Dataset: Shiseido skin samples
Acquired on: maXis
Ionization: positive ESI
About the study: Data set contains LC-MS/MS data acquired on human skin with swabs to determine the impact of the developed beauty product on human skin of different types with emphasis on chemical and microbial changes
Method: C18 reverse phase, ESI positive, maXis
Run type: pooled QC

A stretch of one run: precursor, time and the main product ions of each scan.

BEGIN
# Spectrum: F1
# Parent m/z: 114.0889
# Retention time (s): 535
mz	Abund
114.0911	100.0
97.0643	16.0
END

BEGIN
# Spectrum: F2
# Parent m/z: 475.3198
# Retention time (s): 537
mz	Abund
475.3181	100.0
473.3142	15.9
427.2667	14.8
171.0163	13.1
431.0128	11.7
305.1661	9.2
250.1560	8.9
473.0265	7.5
293.2012	5.3
473.1370	1.5
END

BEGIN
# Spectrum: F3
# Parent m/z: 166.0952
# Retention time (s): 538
mz	Abund
166.0957	100.0
120.0862	21.8
148.0865	15.2
125.0796	8.6
END

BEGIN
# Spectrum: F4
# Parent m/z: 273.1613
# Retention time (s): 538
mz	Abund
273.1626	100.0
87.0466	28.8
254.1646	22.7
254.7370	5.5
END

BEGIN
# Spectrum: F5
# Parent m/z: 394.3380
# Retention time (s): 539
mz	Abund
322.2485	100.0
392.2097	42.3
323.2490	30.1
392.2545	25.3
251.1725	21.8
90.9781	21.3
223.9935	21.3
313.2076	19.4
140.0816	17.3
134.0939	16.0
322.3102	16.0
136.9118	15.7
377.3105	14.4
367.2060	14.1
308.2277	13.3
390.8623	9.8
319.7317	8.5
323.8917	7.2
END

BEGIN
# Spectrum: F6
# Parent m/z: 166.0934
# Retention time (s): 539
mz	Abund
166.0949	100.0
125.0840	47.4
136.0942	29.2
123.0909	4.3
END

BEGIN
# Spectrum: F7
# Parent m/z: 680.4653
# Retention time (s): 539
mz	Abund
663.4498	100.0
664.4611	68.2
551.3309	54.2
439.1989	53.0
383.1363	33.7
495.2617	33.3
496.2710	33.1
608.4127	22.4
327.0756	22.1
552.3342	17.1
440.1974	14.5
607.3803	10.5
475.9889	9.1
180.8724	8.6
365.0314	8.6
117.9598	8.5
284.8137	6.6
363.1730	6.4
666.4603	6.4
677.2950	6.1
665.4745	5.8
192.8940	5.6
427.2164	5.6
346.8934	5.6
446.7375	5.3
666.4846	5.2
190.8992	5.0
307.0996	5.0
500.7729	4.8
608.3651	4.7
327.1974	3.7
514.9001	3.2
609.3774	2.7
655.2925	2.1
551.6073	2.0
END

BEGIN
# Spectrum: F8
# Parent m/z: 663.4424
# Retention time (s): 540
mz	Abund
495.2693	100.0
439.2025	96.5
551.3334	69.4
496.2778	44.8
383.1424	36.6
327.0800	34.1
608.3931	29.9
552.3396	25.2
607.4014	21.7
470.3418	20.5
242.2888	18.4
299.0651	17.1
175.1303	16.5
551.2591	16.5
340.7817	15.7
331.1903	14.9
440.2191	14.9
453.7111	14.5
497.0200	14.5
284.8112	14.3
660.5545	13.8
495.1762	13.6
348.8926	13.2
188.1128	13.0
328.0738	13.0
158.9662	12.8
578.3608	12.2
607.4418	11.0
213.1063	10.5
606.1260	9.7
282.8092	7.4
654.1042	7.4
608.4358	6.0
END

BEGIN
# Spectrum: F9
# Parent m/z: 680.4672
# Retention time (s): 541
mz	Abund
663.4557	100.0
383.1408	77.3
495.2634	55.4
607.3889	51.1
439.2025	43.0
664.4535	33.8
552.3303	26.4
608.3933	25.9
496.2697	25.7
551.3297	25.5
327.0762	24.5
440.1992	17.3
665.4509	16.3
307.1190	12.9
291.2146	12.7
663.5859	10.2
384.1382	10.1
434.0274	9.9
185.9423	9.5
598.3760	9.5
666.4783	9.5
446.8548	9.3
190.9006	9.0
497.2632	9.0
569.6661	8.7
663.5388	8.7
419.2484	8.5
354.3086	8.3
450.2646	8.2
504.2106	8.2
311.2314	8.1
465.7050	7.7
609.4388	7.7
364.1797	7.6
423.7696	7.2
300.7864	6.1
END

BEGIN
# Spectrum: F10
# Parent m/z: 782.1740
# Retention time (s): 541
mz	Abund
359.0303	100.0
285.0185	95.1
682.9474	93.2
505.1087	92.3
169.0552	90.3
303.0197	89.3
686.4478	84.4
82.9410	80.5
731.1512	77.7
123.0865	74.8
175.1293	67.0
431.0820	64.1
435.0463	63.1
730.4595	63.1
430.1050	59.2
299.0781	58.3
464.7006	58.3
358.0736	55.3
553.4287	55.3
301.0652	54.4
618.1385	54.4
469.3263	48.5
380.0794	47.6
778.2366	47.6
123.0526	46.6
551.3517	44.7
614.0453	37.9
691.7978	37.9
646.9315	35.9
383.0134	32.0
285.9734	30.1
452.3830	25.2
283.1854	17.5
322.9123	17.5
END

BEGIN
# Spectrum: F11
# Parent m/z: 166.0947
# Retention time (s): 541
mz	Abund
124.0850	100.0
137.1050	75.8
139.0867	55.5
END

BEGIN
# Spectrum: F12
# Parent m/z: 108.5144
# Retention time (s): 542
mz	Abund
91.0560	100.0
96.3996	17.4
105.9723	16.5
END

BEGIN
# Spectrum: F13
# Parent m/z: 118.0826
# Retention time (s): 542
mz	Abund
118.0837	100.0
118.1196	21.6
117.1031	8.4
END

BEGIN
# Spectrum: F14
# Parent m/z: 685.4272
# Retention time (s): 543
mz	Abund
685.4352	100.0
408.9048	7.1
620.8819	7.1
406.8774	6.7
410.0406	6.4
357.1578	5.7
202.0920	5.5
351.0308	5.5
428.2814	4.9
552.7744	4.9
181.8723	4.8
290.8185	4.8
208.9148	4.8
359.8031	4.7
460.7368	4.7
681.5573	4.7
190.9252	4.6
681.5804	4.6
152.0780	4.5
365.8887	4.3
498.4101	4.2
591.9427	4.1
683.5357	4.0
327.0706	3.6
435.3320	3.6
683.6266	3.6
442.1848	3.5
518.9404	3.3
665.4457	3.2
430.8342	2.8
660.4795	2.8
482.8849	2.6
648.6429	1.0
END

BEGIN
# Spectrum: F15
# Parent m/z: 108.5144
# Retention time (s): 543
mz	Abund
98.5094	100.0
END

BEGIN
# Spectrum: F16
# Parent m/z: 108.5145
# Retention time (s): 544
mz	Abund
108.5167	100.0
END

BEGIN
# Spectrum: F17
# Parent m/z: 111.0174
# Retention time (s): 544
mz	Abund
88.0019	100.0
END

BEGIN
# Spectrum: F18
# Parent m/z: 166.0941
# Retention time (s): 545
mz	Abund
166.0978	100.0
124.0861	33.2
121.0442	18.0
END

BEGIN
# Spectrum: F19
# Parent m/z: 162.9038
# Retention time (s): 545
mz	Abund
162.9011	100.0
98.9619	83.6
END

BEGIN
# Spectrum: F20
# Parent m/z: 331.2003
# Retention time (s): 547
mz	Abund
95.0191	100.0
329.2122	62.2
329.1528	54.1
176.9721	46.7
286.8119	41.5
302.8232	31.1
120.0846	13.3
END

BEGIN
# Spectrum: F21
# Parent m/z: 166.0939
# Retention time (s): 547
mz	Abund
166.0965	100.0
124.0887	48.2
108.0432	12.8
109.0980	9.1
150.0602	2.1
END

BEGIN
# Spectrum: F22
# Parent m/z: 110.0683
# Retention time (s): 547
mz	Abund
110.0713	100.0
99.5121	52.4
END

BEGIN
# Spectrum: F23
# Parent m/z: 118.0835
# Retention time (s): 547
mz	Abund
118.0848	100.0
100.0346	17.9
END

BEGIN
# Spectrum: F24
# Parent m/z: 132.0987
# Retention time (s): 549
mz	Abund
132.0993	100.0
111.0194	45.0
86.0966	30.7
115.9680	12.0
END

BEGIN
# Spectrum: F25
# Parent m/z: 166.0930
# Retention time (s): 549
mz	Abund
135.0697	100.0
124.0874	88.2
125.0728	76.4
83.0580	67.2
148.0870	61.3
END

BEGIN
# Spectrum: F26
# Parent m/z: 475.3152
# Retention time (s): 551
mz	Abund
190.9017	100.0
249.0589	100.0
336.1548	84.5
224.1202	80.9
472.3385	57.2
308.8105	54.8
303.8980	46.4
296.1124	21.4
END

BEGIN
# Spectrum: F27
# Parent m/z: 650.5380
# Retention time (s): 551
mz	Abund
650.5455	100.0
402.3327	16.0
403.3462	13.9
162.9272	10.1
433.3430	9.8
336.2924	9.5
432.3384	9.5
334.2769	8.7
109.1082	8.2
123.1184	8.1
522.6199	8.1
247.0507	6.9
253.1094	6.5
402.2975	6.5
182.1475	6.3
384.9666	6.0
230.1916	5.8
485.1151	5.8
180.1818	5.6
233.1672	5.2
371.2939	4.4
629.5544	4.1
157.8053	3.2
646.3820	2.6
324.6980	1.8
599.4460	1.6
END

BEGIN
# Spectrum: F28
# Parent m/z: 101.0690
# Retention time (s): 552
mz	Abund
101.0705	100.0
101.0944	19.0
100.1158	18.7
100.0744	11.2
END

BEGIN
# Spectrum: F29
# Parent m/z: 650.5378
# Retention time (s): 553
mz	Abund
650.5457	100.0
402.3324	10.4
334.2760	9.5
175.1451	6.9
403.3401	6.5
636.7321	6.2
262.2469	5.2
191.1794	4.8
480.9877	4.7
177.0622	4.4
260.2347	4.3
210.1128	4.2
515.4375	3.9
196.1303	3.7
574.6122	3.7
124.1101	3.5
140.0715	3.5
483.3432	3.5
537.2643	3.5
591.4097	3.5
401.0187	3.3
558.6505	3.0
224.9981	2.9
396.3837	2.8
266.2124	2.8
632.5291	2.6
648.4282	2.6
210.1444	2.4
512.9949	2.3
647.4548	2.3
648.6949	2.3
174.1250	2.2
402.1815	1.7
432.3515	1.7
404.3042	1.4
150.0088	1.0
END

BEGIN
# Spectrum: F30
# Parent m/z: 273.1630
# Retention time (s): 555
mz	Abund
104.0717	100.0
254.9002	75.7
171.0389	72.8
END
